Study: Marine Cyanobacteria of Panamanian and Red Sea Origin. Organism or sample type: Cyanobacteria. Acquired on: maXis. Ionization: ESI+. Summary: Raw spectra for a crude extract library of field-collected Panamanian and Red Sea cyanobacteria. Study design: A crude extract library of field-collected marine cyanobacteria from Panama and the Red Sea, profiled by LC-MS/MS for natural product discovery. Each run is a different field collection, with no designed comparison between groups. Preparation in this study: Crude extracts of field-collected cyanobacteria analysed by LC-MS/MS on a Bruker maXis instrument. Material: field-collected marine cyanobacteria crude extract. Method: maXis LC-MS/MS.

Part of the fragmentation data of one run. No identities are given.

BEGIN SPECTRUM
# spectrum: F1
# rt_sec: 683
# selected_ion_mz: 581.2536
# mass/charge RelativeIntensity
130.1606 9
148.0877 6
227.1284 7
238.1086 17
296.1754 5
312.2965 8
317.2759 7
340.3164 8
341.3250 11
368.2430 8
370.2523 8
413.2811 8
462.2282 5
492.2483 6
493.2022 23
494.2092 8
504.2477 9
506.2588 7
509.2487 11
523.2203 6
534.2561 8
535.2667 14
536.2675 5
551.2102 6
552.2191 7
553.2625 8
564.4564 6
564.5757 7
566.2321 6
577.3621 8
578.3828 12
578.4511 5
579.2960 9
579.4443 7
579.5209 9
581.2554 100
END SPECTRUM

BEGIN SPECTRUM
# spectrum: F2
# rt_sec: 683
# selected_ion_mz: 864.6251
# mass/charge RelativeIntensity
362.2281 5
363.2331 2
413.2670 4
414.2654 4
472.3397 7
473.3409 2
474.3551 100
475.2422 2
475.3582 35
476.3568 7
477.3170 29
478.3223 10
479.3349 3
592.2633 2
593.2773 3
END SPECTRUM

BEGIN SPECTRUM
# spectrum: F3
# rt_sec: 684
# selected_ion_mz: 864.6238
# mass/charge RelativeIntensity
171.0663 2
362.2321 4
365.1926 3
413.2642 7
414.2690 4
417.2988 3
472.3382 7
473.3398 4
474.3549 100
475.3571 35
476.3607 8
477.3180 44
478.3213 13
479.3273 5
592.2698 2
593.2751 4
861.4792 2
END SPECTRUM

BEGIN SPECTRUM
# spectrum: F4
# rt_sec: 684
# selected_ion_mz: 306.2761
# mass/charge RelativeIntensity
107.0656 3
109.0496 4
219.9885 4
278.2847 4
304.2990 16
306.2789 100
END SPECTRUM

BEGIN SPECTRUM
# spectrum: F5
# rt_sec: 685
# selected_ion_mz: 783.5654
# mass/charge RelativeIntensity
279.1558 4
301.1413 21
391.2808 91
392.2843 28
393.2946 33
394.2987 8
413.2656 100
414.2687 40
415.2720 7
END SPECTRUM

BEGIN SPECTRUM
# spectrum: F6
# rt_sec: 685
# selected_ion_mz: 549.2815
# mass/charge RelativeIntensity
405.2066 1
406.2125 1
419.1809 1
420.2234 1
433.1997 3
434.2083 1
434.2423 3
435.2064 1
435.2527 9
436.2560 3
437.2490 1
447.2169 8
448.2216 2
448.2620 1
461.2297 3
462.2424 2
463.2442 1
476.2174 1
489.2613 1
490.2696 1
491.2486 1
492.2540 1
493.2594 1
504.2435 1
506.2671 1
517.2576 2
518.2631 1
519.2719 1
520.2465 4
521.2910 10
522.2928 4
523.2991 1
534.2623 1
547.2681 8
547.5021 1
549.2854 100
END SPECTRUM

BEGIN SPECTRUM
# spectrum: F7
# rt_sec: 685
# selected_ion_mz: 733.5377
# mass/charge RelativeIntensity
105.0686 1
165.1329 1
180.1037 1
203.1319 1
211.1549 1
223.1507 1
232.9974 1
268.2012 1
270.1491 1
345.2025 1
347.1772 1
362.1505 1
389.2463 1
413.2537 1
417.2897 1
441.2835 1
490.3072 1
491.3618 1
511.7695 1
517.2510 1
518.2507 1
534.2507 2
534.7881 1
537.3291 2
539.6954 1
542.3812 1
553.5077 1
593.2770 1
675.4807 2
714.5862 1
729.4844 1
729.6025 1
730.5272 2
730.5851 2
731.4870 5
733.5419 100
END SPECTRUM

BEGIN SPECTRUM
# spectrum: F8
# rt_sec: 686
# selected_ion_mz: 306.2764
# mass/charge RelativeIntensity
91.0570 2
109.0515 8
110.0599 4
122.0564 2
149.0161 3
200.1454 3
213.2452 3
246.1593 3
278.2895 5
279.2888 2
304.2206 3
304.2989 35
306.2784 100
END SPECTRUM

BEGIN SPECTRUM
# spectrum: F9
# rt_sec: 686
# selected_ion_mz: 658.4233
# mass/charge RelativeIntensity
182.1039 2
201.1260 2
216.0996 2
219.1378 2
228.1371 7
230.1498 2
246.1476 9
247.1439 2
250.2543 2
251.0840 2
256.1317 8
265.1414 3
274.1425 13
275.1501 2
292.1524 9
293.1606 2
295.1316 2
310.1624 5
312.1683 2
353.2062 4
374.1584 4
381.2659 3
424.2793 2
426.2600 3
427.2745 2
434.1809 2
486.2845 9
487.2830 3
538.3788 4
567.3565 2
598.4069 6
599.4150 4
654.5536 2
655.4769 3
656.4718 3
658.4272 100
END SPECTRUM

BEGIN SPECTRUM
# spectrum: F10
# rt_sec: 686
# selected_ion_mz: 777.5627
# mass/charge RelativeIntensity
279.1558 3
301.1427 8
391.2808 74
392.2857 12
413.2656 100
414.2697 15
777.5685 9
END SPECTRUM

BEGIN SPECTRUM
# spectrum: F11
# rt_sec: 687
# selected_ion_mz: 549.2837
# mass/charge RelativeIntensity
405.2081 1
406.2130 1
419.2230 1
420.2293 1
433.2029 4
434.2075 2
434.2462 4
435.2549 15
436.2571 4
437.2591 1
447.2180 15
448.2216 4
448.2594 2
449.2285 1
461.2343 5
462.2384 2
463.2433 1
489.2647 1
492.2501 1
506.2675 1
517.2606 2
518.2671 1
520.2478 5
521.2922 21
522.2940 8
523.2969 1
534.2621 1
535.2628 1
547.2698 1
549.2888 100
END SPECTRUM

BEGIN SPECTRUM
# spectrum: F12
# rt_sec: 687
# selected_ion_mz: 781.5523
# mass/charge RelativeIntensity
279.1576 3
301.1407 7
391.2821 95
392.2846 24
393.2894 4
413.2667 100
414.2695 23
415.2707 5
777.5698 2
END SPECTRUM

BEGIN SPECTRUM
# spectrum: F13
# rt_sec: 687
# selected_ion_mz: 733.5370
# mass/charge RelativeIntensity
189.0931 1
205.1526 1
214.1163 1
288.1563 1
303.1694 1
350.3092 1
363.2221 1
391.2415 1
433.2309 1
434.2818 1
481.9038 1
489.2985 1
536.2197 1
543.7587 1
559.2272 1
570.5075 1
603.3906 1
660.4677 1
675.4976 1
712.5634 1
729.5052 1
729.5844 1
730.5871 1
731.2455 1
731.3563 1
731.4849 2
731.5492 1
731.5930 1
733.5442 100
END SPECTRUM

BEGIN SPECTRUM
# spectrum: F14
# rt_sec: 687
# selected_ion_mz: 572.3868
# mass/charge RelativeIntensity
128.1087 4
142.0944 2
149.1329 4
152.1476 3
161.0946 4
174.1273 3
175.1148 3
177.0880 4
193.1181 4
202.1226 16
220.1329 8
221.1405 3
221.2228 2
230.1153 5
248.1271 21
249.1308 4
266.1387 9
267.1416 2
288.1210 9
317.1707 8
337.2094 3
348.1407 4
349.1400 3
400.2444 13
401.2493 3
402.2653 2
427.3059 3
459.7795 3
460.2652 12
461.2655 4
510.3497 3
512.3716 9
569.4224 3
570.3023 2
570.3605 4
572.3928 100
END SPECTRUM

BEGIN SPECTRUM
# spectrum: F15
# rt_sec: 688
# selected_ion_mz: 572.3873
# mass/charge RelativeIntensity
173.0883 1
175.1105 4
176.1104 1
177.0898 1
185.0983 2
193.1209 3
202.1228 9
203.1267 5
220.1343 4
221.1184 1
230.1180 3
244.1388 1
246.1471 2
247.1312 1
248.1276 12
249.1310 2
266.1409 5
267.1494 2
271.1102 1
274.1040 2
288.1192 4
292.1557 3
297.3436 1
317.1756 3
318.1712 2
348.1424 5
400.2471 7
401.2505 5
460.2691 7
461.2696 2
512.3712 6
568.4267 1
569.2382 3
570.2312 2
570.3295 2
572.3919 100
END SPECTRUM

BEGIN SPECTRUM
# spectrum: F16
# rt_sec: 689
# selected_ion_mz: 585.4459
# mass/charge RelativeIntensity
123.1133 5
131.0892 5
133.0988 12
135.1163 8
147.1160 11
149.1333 8
151.1117 5
157.1017 7
161.1324 6
171.1146 5
173.1319 7
209.1359 6
213.1657 5
215.1735 10
231.1727 5
235.1664 5
235.2071 5
241.1410 5
259.2037 5
260.2124 6
285.0920 6
307.2254 11
313.2695 6
335.2567 15
336.2580 7
337.2710 7
340.3223 6
391.2842 5
511.4044 5
515.3705 5
566.2665 6
567.4430 10
568.5012 5
569.4371 5
582.5850 5
585.4506 100
END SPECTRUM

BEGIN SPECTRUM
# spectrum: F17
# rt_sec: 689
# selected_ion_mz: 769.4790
# mass/charge RelativeIntensity
61.9861 3
125.1346 4
133.0990 3
136.1126 3
181.1608 3
217.1020 3
217.1331 3
229.2788 3
233.1922 4
256.1348 3
307.2274 4
308.2333 3
313.2769 6
314.2821 3
321.2353 3
328.1590 3
339.1333 3
347.2350 3
349.2326 4
388.2404 4
432.3373 3
464.2673 3
491.2602 24
492.2668 11
511.3012 3
519.2903 13
520.2906 5
574.3931 3
583.7687 3
587.4662 3
588.2448 3
602.6890 3
750.4920 3
751.5532 3
767.5319 6
769.4870 100
END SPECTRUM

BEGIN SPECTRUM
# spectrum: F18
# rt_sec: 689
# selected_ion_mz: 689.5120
# mass/charge RelativeIntensity
352.2186 1
374.1555 1
503.2415 1
668.5401 1
685.5569 1
686.2240 1
686.4631 1
686.5695 1
687.1968 1
687.4631 2
687.7406 1
689.5170 100
END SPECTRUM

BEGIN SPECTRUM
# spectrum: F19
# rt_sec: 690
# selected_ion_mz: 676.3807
# mass/charge RelativeIntensity
127.0798 3
128.1094 3
135.1139 4
149.1312 3
163.1070 2
184.1658 4
237.2182 3
238.9490 2
247.2415 3
296.3291 3
303.2980 5
321.3203 3
335.7354 3
338.3422 59
339.3430 16
340.3470 3
342.1834 3
433.1878 3
438.2618 2
461.2381 5
462.2386 5
463.2429 3
475.2471 3
476.2470 3
490.2652 3
517.2625 12
518.2640 5
535.2876 3
602.3450 4
607.3848 2
648.3871 7
649.3851 6
673.4792 4
674.3986 5
674.5292 4
676.3854 100
END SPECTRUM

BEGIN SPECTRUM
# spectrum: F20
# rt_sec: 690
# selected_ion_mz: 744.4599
# mass/charge RelativeIntensity
244.1697 3
254.1562 10
255.1450 3
272.1612 7
282.1503 10
291.1575 4
295.1628 6
300.1611 9
301.1624 6
307.2232 5
318.1674 16
319.1759 3
336.1769 12
361.2185 4
379.2173 8
380.2153 3
391.2840 4
452.2727 4
491.3510 8
492.3499 3
513.3235 4
535.2695 4
552.3896 5
572.3121 10
573.3381 4
624.4167 7
625.4211 5
632.3420 4
663.4959 6
664.4879 5
684.4493 11
685.4655 12
686.4763 6
729.4861 4
741.5002 6
744.4664 100
END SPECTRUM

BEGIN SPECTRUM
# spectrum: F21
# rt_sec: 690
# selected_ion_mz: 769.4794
# mass/charge RelativeIntensity
97.1038 5
109.1015 4
114.0559 5
121.1094 5
135.1219 5
160.1392 5
217.1014 10
227.1484 5
307.2402 7
313.2757 10
335.2487 6
337.1265 4
374.1480 8
388.2369 6
389.2524 6
392.7408 5
396.3674 5
416.2379 5
447.1966 5
491.2596 15
493.2756 7
517.2581 6
519.2945 14
520.2972 11
552.2551 5
585.4622 8
588.2629 5
588.4429 4
588.6944 6
590.4946 4
712.4681 8
765.4925 6
766.5517 7
767.5322 16
767.5862 7
769.4864 100
END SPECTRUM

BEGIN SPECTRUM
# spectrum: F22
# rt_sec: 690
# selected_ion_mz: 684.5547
# mass/charge RelativeIntensity
133.0862 7
175.1483 5
177.1135 8
178.1206 4
221.1124 5
235.1367 5
287.0886 5
295.0774 7
341.3480 5
347.2422 5
348.2287 5
429.7686 6
432.3163 7
434.2537 5
454.2860 6
477.3229 12
527.1407 5
535.2691 6
574.3360 6
578.4584 5
606.2781 7
607.2672 5
613.1646 8
615.1806 6
624.5078 4
636.8437 5
667.5338 27
668.5385 19
671.3386 4
681.4078 7
681.5028 7
682.4280 14
682.5176 19
684.5596 100
END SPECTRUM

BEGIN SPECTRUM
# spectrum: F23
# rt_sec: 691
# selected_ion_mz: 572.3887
# mass/charge RelativeIntensity
147.1156 1
174.1266 1
175.1118 2
193.1221 1
202.1223 10
203.1237 1
220.1325 3
230.1170 1
248.1281 8
249.1305 1
266.1365 4
267.1427 1
288.1202 3
289.1236 1
317.1724 2
348.1434 3
349.1454 1
400.2459 8
401.2474 2
460.2657 6
461.2715 2
462.2757 1
481.1793 1
512.3695 4
513.3721 1
513.4267 1
569.2346 2
570.2341 1
572.3933 100
END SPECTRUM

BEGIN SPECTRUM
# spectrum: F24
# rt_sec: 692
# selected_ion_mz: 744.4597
# mass/charge RelativeIntensity
227.1385 5
245.1489 5
249.1573 4
254.1540 10
266.1273 6
272.1650 7
273.1455 5
278.1349 6
282.1504 6
291.1726 4
295.1682 5
300.1584 10
318.1675 13
319.1792 5
336.1855 8
338.3445 5
361.2873 6
379.2216 20
469.3372 4
491.3445 12
492.3436 5
512.2975 5
572.3208 5
624.4188 5
625.4479 12
632.3427 5
663.4957 6
664.5068 4
684.4351 15
685.4744 18
686.4694 8
741.5153 4
741.5917 9
742.4816 4
742.6056 4
744.4647 100
END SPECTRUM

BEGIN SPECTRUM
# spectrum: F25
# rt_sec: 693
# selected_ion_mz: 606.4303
# mass/charge RelativeIntensity
144.0833 4
149.0920 4
189.1244 6
190.1214 5
217.1225 10
230.1551 7
234.1458 5
235.1354 6
239.1828 5
258.1475 15
258.1951 4
259.1501 4
276.1602 24
277.1624 5
278.1451 4
294.1673 7
295.1730 4
304.1500 4
313.2582 4
322.1657 12
336.1825 23
364.1783 6
365.1815 4
382.1851 4
434.2893 5
435.2864 4
585.5063 4
586.4707 4
587.4708 5
590.4995 6
602.4672 4
603.3314 7
603.4859 21
604.3557 6
604.4713 12
606.4335 100
END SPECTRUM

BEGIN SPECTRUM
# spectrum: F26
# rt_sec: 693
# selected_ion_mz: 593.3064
# mass/charge RelativeIntensity
188.1766 4
190.1228 5
222.1142 7
225.1401 4
235.2291 4
252.2915 5
258.1504 7
284.3055 5
291.1967 4
337.2277 5
449.2297 11
450.2410 6
461.2150 4
464.2070 5
477.2267 41
478.2293 23
479.2443 5
491.2448 4
507.2315 5
520.8765 4
522.2598 6
550.2558 33
551.2606 15
552.2693 6
574.4582 6
576.4843 5
577.4642 7
579.4791 21
580.2563 4
580.4823 7
590.3874 8
590.4350 5
590.4926 9
590.5640 4
591.4720 8
593.3125 100
END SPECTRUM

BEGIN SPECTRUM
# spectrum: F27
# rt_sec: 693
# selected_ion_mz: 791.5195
# mass/charge RelativeIntensity
135.1139 3
164.1074 3
184.0771 5
229.1093 4
243.0858 4
245.0953 2
264.1863 6
267.2091 3
313.2703 4
317.2235 4
323.2969 3
333.2396 4
347.1835 3
349.1286 3
373.1834 3
462.2333 3
475.3194 2
497.3081 19
498.3057 5
513.3493 5
513.8401 4
517.2681 3
533.2756 5
535.2929 10
543.2672 4
557.2321 3
590.4752 3
611.4681 3
629.4708 4
682.8885 4
692.4464 3
780.0540 4
787.5352 4
788.5171 4
789.5200 21
791.5280 100
END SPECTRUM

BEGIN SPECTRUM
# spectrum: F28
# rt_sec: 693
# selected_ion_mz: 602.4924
# mass/charge RelativeIntensity
102.0544 47
114.0511 27
133.1058 23
189.1269 27
190.1228 26
216.1407 32
217.1231 71
234.1422 28
234.2180 32
235.1379 35
248.1272 34
258.1507 75
261.1260 28
272.2591 41
276.1588 74
294.1666 38
294.2402 29
304.1555 28
312.2589 34
313.2732 35
322.1654 41
325.2399 23
330.2613 32
336.1780 40
339.6535 23
364.1688 63
414.3170 31
433.2433 27
434.2858 50
534.2527 27
582.5071 27
584.4335 23
584.4834 96
585.4855 25
599.4133 100
600.5322 26
END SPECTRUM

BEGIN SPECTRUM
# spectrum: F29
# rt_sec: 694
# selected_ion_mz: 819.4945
# mass/charge RelativeIntensity
117.0705 1
149.1337 1
161.1394 1
175.1537 1
211.1581 1
241.1937 1
243.0821 2
325.2199 2
330.2048 2
333.2416 2
334.2450 2
360.2590 1
379.1872 1
392.2090 1
429.6822 1
486.3563 6
487.3539 4
488.3562 2
493.2763 1
495.2942 2
517.2768 23
518.2780 8
519.2790 3
521.3075 2
535.2619 1
543.2904 17
543.7741 1
544.2919 5
605.5729 1
703.4400 2
815.5667 2
816.0565 2
816.5133 1
817.5201 1
817.5692 2
819.5015 100
END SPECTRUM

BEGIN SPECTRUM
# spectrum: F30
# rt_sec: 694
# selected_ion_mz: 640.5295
# mass/charge RelativeIntensity
111.0765 12
133.0852 16
135.1150 9
148.0855 7
151.1043 8
161.1292 9
173.1371 12
197.0892 8
257.2021 11
265.1754 7
317.1844 9
335.2478 11
338.2632 8
341.1652 11
365.1854 8
371.2285 10
372.2330 9
388.2606 12
393.2654 7
417.2903 8
421.7624 9
449.7660 9
477.3159 10
535.2578 8
541.3649 9
550.2444 9
580.4868 9
620.2454 10
623.5103 62
624.5061 24
625.5023 17
637.3023 9
637.4735 39
638.2875 8
638.4938 21
640.5325 100
END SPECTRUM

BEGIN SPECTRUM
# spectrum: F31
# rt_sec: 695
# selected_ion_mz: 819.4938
# mass/charge RelativeIntensity
117.9501 2
118.0755 2
134.1068 2
135.1168 3
159.1210 2
161.1328 2
167.1328 2
171.0794 2
227.1427 2
259.2011 2
305.1309 2
333.2360 3
339.2542 2
359.2536 3
360.2562 2
366.2713 2
374.2311 2
386.7184 2
486.3587 2
496.2953 2
517.2775 22
518.2795 6
519.2831 2
520.6725 2
543.2895 11
544.3003 2
579.3934 2
607.4786 2
635.4649 2
707.3843 2
731.5836 2
815.5576 2
816.0529 2
816.5630 3
817.5448 2
819.5009 100
END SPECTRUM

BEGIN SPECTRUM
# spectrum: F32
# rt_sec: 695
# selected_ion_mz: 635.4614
# mass/charge RelativeIntensity
119.0847 9
121.0970 6
122.1030 6
129.0854 5
135.1149 12
145.1011 6
146.1125 6
149.1341 6
157.1067 8
159.1185 6
161.1310 10
163.1487 6
171.1167 6
173.1306 8
175.1146 6
175.1481 8
183.1164 6
185.1353 7
197.1211 5
199.1476 6
201.1662 9
213.1677 7
239.1794 6
241.1932 7
257.1881 8
267.2149 5
285.2196 12
333.2421 24
334.2450 8
359.2553 22
423.2825 10
465.3420 6
618.4618 5
632.5117 8
633.4667 15
635.4654 100
END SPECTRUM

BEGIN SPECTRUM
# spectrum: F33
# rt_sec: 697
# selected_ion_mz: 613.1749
# mass/charge RelativeIntensity
146.1149 4
238.1014 5
419.2178 4
433.2296 13
446.2077 5
447.2148 4
447.2525 5
448.2277 4
460.2185 4
461.2345 12
462.2399 16
490.2395 4
505.2588 5
506.2544 4
511.1183 4
511.1360 5
513.1136 4
513.1694 5
514.1595 6
514.2031 4
515.1526 4
525.1341 7
527.1240 10
528.1204 4
533.2530 5
534.2592 10
536.2591 6
585.1816 14
586.1305 9
586.1885 10
587.1851 16
600.1497 6
611.2671 4
611.3229 5
611.4258 14
613.1799 100
END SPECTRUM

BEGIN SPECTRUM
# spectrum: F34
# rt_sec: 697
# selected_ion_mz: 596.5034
# mass/charge RelativeIntensity
133.0865 12
145.0901 7
153.0551 8
161.0976 8
173.1513 9
177.1094 7
201.1735 8
206.0510 12
233.0799 13
249.1676 10
271.2176 8
279.0835 7
283.1845 10
327.2000 23
334.2368 7
341.3288 7
353.2835 10
385.3669 12
391.2856 13
392.2825 8
447.2166 7
478.2250 8
504.8073 10
508.2384 8
517.2814 8
550.2627 8
551.2545 10
552.2661 10
557.5591 10
579.4803 82
580.4868 37
593.3107 30
593.4123 13
594.3134 26
594.5215 10
596.5094 100
END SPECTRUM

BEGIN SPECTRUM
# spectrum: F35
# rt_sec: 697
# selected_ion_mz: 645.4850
# mass/charge RelativeIntensity
121.0657 6
129.0944 6
143.0838 5
217.1208 5
235.1342 7
247.1632 4
263.1273 3
281.1387 14
282.1413 7
299.1641 4
362.2163 4
372.2317 8
373.2155 5
390.2464 10
393.2571 5
450.2993 4
454.2695 5
457.9861 5
475.2741 6
506.2210 5
522.4803 5
523.0851 5
535.2717 25
536.2722 9
557.4265 3
587.3923 6
608.4605 4
610.4724 7
616.4634 4
639.8164 4
641.5470 4
642.4608 5
642.4860 4
643.2139 4
643.4653 16
645.4902 100
END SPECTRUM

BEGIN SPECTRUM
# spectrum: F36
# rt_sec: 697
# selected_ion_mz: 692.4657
# mass/charge RelativeIntensity
60.9429 7
156.1030 7
170.1909 7
211.0646 11
228.0884 14
256.1499 8
260.2353 8
270.2954 7
284.1602 16
310.8425 7
311.3074 7
340.2183 7
359.8028 7
368.2810 7
390.2596 16
397.2790 6
450.2791 7
451.8650 7
476.3336 7
516.4725 8
535.2692 9
580.3407 9
581.3571 8
582.3817 6
610.4534 6
632.4423 19
633.4556 7
634.4542 8
678.5288 9
689.3715 6
689.3878 9
689.5184 29
690.3914 9
690.5193 15
690.9593 9
692.4679 100
END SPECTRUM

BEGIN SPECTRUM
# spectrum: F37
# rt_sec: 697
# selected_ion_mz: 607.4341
# mass/charge RelativeIntensity
136.0798 12
147.1143 12
150.1275 12
172.1121 15
189.1248 20
190.1218 26
201.1234 17
207.1316 17
216.1417 14
217.1209 41
219.1343 16
234.1474 15
235.1360 19
258.1478 55
276.1573 42
278.1649 16
279.1326 15
294.1674 24
301.2281 13
304.1537 18
313.2750 32
322.1632 56
323.1696 26
336.1800 35
364.1732 23
434.2888 14
532.2476 13
550.2571 12
564.2901 14
572.5056 12
587.4719 30
604.4761 24
604.5226 21
605.3702 13
605.4451 13
607.4362 100
END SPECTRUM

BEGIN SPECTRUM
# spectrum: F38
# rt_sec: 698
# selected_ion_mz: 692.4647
# mass/charge RelativeIntensity
122.0964 4
135.0805 4
200.0910 10
211.0626 7
228.0833 18
233.0799 4
260.2333 5
267.1110 6
284.1450 7
302.1601 5
321.6633 4
367.1382 5
368.2794 6
386.2209 4
408.1954 4
419.2912 7
423.1935 4
450.2828 4
452.3365 4
498.3492 7
520.3206 10
521.3268 9
580.3464 7
580.4484 5
581.3423 7
632.4446 18
633.4443 15
678.5417 4
688.4810 6
688.5630 5
688.9177 4
689.3710 9
689.5167 13
690.3774 6
690.5283 9
692.4688 100
END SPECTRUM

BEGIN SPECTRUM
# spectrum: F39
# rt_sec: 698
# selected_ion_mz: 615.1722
# mass/charge RelativeIntensity
127.0799 8
145.1118 8
250.2551 8
300.2153 7
331.7827 8
393.1526 12
433.2327 10
435.1623 8
450.3546 7
461.2386 15
462.2337 10
474.2376 11
487.2892 8
505.2803 17
508.3974 8
509.5955 8
513.1124 9
519.2429 9
525.1227 13
526.1170 11
534.2697 25
541.1633 9
571.1019 8
585.1761 23
586.1970 8
587.1776 13
588.3696 8
596.4332 13
596.5222 8
600.4925 8
612.4865 9
613.1811 100
613.2865 11
613.4440 15
613.4764 15
615.1787 74
END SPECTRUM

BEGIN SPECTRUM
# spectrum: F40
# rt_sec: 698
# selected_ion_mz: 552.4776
# mass/charge RelativeIntensity
133.0885 32
134.0932 10
176.1488 13
177.1254 23
179.0293 19
182.1715 14
221.1328 10
237.1080 18
239.0577 10
252.2696 18
264.2641 14
283.1677 45
284.2852 13
311.2879 10
313.6982 16
341.3395 12
347.4094 13
392.6664 14
433.4133 12
437.2570 12
447.2195 13
449.3946 10
482.1748 13
498.2025 10
532.4561 15
535.4556 100
535.7240 14
536.4645 54
537.4514 13
549.2862 21
549.5287 10
549.7115 13
550.2852 20
550.3862 10
550.6266 25
552.4830 89
END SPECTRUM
